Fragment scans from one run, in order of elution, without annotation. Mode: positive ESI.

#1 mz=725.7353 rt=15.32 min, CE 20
mass Abundance
83.049 233
100.076 497
118.087 140
127.075 120
144.103 1000
145.106 83

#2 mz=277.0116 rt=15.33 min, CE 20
mass Abundance
98.975 1000

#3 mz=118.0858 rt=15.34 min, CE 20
mass Abundance
118.087 1000

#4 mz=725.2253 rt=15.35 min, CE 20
mass Abundance
83.049 218
100.075 471
118.087 207
127.077 81
144.103 1000
145.106 93
725.232 147

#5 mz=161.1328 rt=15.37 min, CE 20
mass Abundance
84.081 1000
130.087 333

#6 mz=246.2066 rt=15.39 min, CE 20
mass Abundance
88.075 362
246.207 1000

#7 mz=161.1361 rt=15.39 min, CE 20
mass Abundance
84.081 1000
130.087 226

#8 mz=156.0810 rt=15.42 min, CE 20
mass Abundance
110.072 1000

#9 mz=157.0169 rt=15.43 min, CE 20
mass Abundance
83.060 311
98.974 279
110.072 1000

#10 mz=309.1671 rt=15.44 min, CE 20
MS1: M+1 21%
mass Abundance
84.080 1000
309.164 690

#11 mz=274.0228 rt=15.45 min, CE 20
mass Abundance
98.975 1000

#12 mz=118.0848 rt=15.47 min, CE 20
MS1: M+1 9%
mass Abundance
118.087 1000

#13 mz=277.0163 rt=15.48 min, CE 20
mass Abundance
98.975 1000

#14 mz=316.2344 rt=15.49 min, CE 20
mass Abundance
315.233 1000

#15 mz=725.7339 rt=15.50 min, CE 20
mass Abundance
83.049 205
100.075 501
118.086 118
144.103 1000
145.105 111
725.734 159

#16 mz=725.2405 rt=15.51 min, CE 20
mass Abundance
83.049 214
100.076 406
118.087 111
144.102 1000
145.106 141
725.232 146

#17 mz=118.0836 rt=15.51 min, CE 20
mass Abundance
118.087 1000

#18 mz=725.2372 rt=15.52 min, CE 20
mass Abundance
83.049 175
100.076 451
118.087 143
144.103 1000
145.105 75
725.230 86

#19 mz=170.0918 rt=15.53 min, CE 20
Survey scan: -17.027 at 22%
mass Abundance
96.068 972
170.091 1000

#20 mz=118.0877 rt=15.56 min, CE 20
mass Abundance
118.087 1000

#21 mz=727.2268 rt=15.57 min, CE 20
mass Abundance
83.050 192
100.076 514
118.087 145
126.093 109
144.103 1000
724.725 87
725.220 101
725.726 137

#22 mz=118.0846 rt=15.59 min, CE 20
mass Abundance
72.080 297
118.087 1000

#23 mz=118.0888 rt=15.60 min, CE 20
mass Abundance
118.088 1000

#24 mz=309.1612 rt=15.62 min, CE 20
mass Abundance
84.081 564
128.071 531
130.088 369
225.123 439
273.144 583
291.159 321
309.166 1000

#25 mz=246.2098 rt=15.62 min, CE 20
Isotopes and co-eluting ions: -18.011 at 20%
mass Abundance
88.075 288
246.207 1000

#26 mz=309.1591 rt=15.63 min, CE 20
mass Abundance
84.081 1000
128.072 727
130.088 475
225.124 411
273.145 602
291.155 616
295.171 369

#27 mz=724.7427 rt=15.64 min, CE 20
mass Abundance
82.065 104
83.050 209
100.076 463
118.087 148
144.103 1000

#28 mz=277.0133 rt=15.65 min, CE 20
mass Abundance
98.976 1000

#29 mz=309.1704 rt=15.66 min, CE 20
mass Abundance
84.081 731
128.071 645
130.087 360
225.122 428
273.144 711
291.155 504
295.169 344
309.167 1000

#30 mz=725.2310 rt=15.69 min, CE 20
mass Abundance
83.049 160
100.076 579
118.088 192
144.103 1000
725.226 104

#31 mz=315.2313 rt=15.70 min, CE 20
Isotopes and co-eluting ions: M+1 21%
mass Abundance
193.123 352
315.232 1000

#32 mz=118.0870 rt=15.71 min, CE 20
mass Abundance
72.080 312
118.087 1000

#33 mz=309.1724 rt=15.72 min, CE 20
mass Abundance
84.081 1000
128.071 639
130.087 528
225.123 390
273.144 457
291.155 418

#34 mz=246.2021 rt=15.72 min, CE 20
mass Abundance
246.206 1000

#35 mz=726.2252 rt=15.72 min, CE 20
mass Abundance
83.050 150
100.076 456
118.087 181
144.103 1000

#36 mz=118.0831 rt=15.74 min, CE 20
mass Abundance
118.087 1000

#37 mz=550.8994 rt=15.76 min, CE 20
mass Abundance
402.907 1000

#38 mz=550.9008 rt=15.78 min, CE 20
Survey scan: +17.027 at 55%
mass Abundance
402.904 959
420.918 1000

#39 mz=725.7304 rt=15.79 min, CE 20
mass Abundance
83.049 211
100.076 521
144.103 1000
725.726 230

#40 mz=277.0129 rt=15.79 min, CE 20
mass Abundance
98.976 1000

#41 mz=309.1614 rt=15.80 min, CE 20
mass Abundance
84.081 852
128.072 1000
130.087 570
225.123 366
273.144 495
291.153 449
295.170 354
309.166 917

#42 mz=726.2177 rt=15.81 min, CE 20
mass Abundance
83.049 197
100.076 448
118.088 175
144.102 1000

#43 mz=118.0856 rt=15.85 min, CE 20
mass Abundance
118.087 1000

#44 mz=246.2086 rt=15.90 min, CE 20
mass Abundance
88.077 229
246.208 1000

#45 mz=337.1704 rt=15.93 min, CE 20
mass Abundance
187.019 564
205.030 632
212.998 463
231.007 1000
249.018 425
277.011 536
337.173 476

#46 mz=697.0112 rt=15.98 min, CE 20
mass Abundance
147.113 966
446.976 811
464.991 1000
636.991 692

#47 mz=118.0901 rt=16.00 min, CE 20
mass Abundance
118.087 1000

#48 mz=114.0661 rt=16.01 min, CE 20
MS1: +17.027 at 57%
mass Abundance
70.065 1000

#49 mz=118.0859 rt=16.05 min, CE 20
mass Abundance
118.087 1000

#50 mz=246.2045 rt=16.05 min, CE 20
mass Abundance
246.206 1000

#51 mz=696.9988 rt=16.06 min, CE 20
mass Abundance
147.114 378
446.978 453
464.990 1000
636.993 852

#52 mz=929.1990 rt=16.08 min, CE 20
mass Abundance
147.113 1000

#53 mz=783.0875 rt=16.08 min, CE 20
mass Abundance
147.114 1000
783.096 612

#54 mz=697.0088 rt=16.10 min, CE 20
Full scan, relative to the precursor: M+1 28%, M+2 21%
mass Abundance
147.113 347
446.980 443
464.990 1000
465.992 203
636.995 701

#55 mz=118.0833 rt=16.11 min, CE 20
mass Abundance
118.088 1000

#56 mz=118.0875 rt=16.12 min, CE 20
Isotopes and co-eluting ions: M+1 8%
mass Abundance
118.086 1000

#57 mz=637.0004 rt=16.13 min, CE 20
mass Abundance
147.115 1000
464.991 889

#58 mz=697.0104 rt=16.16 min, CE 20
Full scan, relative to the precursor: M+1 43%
mass Abundance
147.113 368
446.978 490
464.989 1000
465.991 239
549.011 169
636.994 664
637.994 220

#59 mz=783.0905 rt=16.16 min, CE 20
mass Abundance
147.113 1000

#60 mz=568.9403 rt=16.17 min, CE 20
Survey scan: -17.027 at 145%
mass Abundance
340.903 205
358.917 324
360.894 90
376.925 228
378.905 95
384.896 154
402.907 866
403.907 133
420.916 1000
421.918 199
446.895 311
462.926 124
550.906 449
551.912 94

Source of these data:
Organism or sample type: Homo sapiens
MS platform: Bruker Impact II QqTOF
Material: serum
Method: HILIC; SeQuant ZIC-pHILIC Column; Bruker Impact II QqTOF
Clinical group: decompensated NAFLD-related cirrhosis
Sample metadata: chromatography: HILIC; SeQuant ZIC-pHILIC Column
Project: Cirrhosis-related metabolomics study
Accession: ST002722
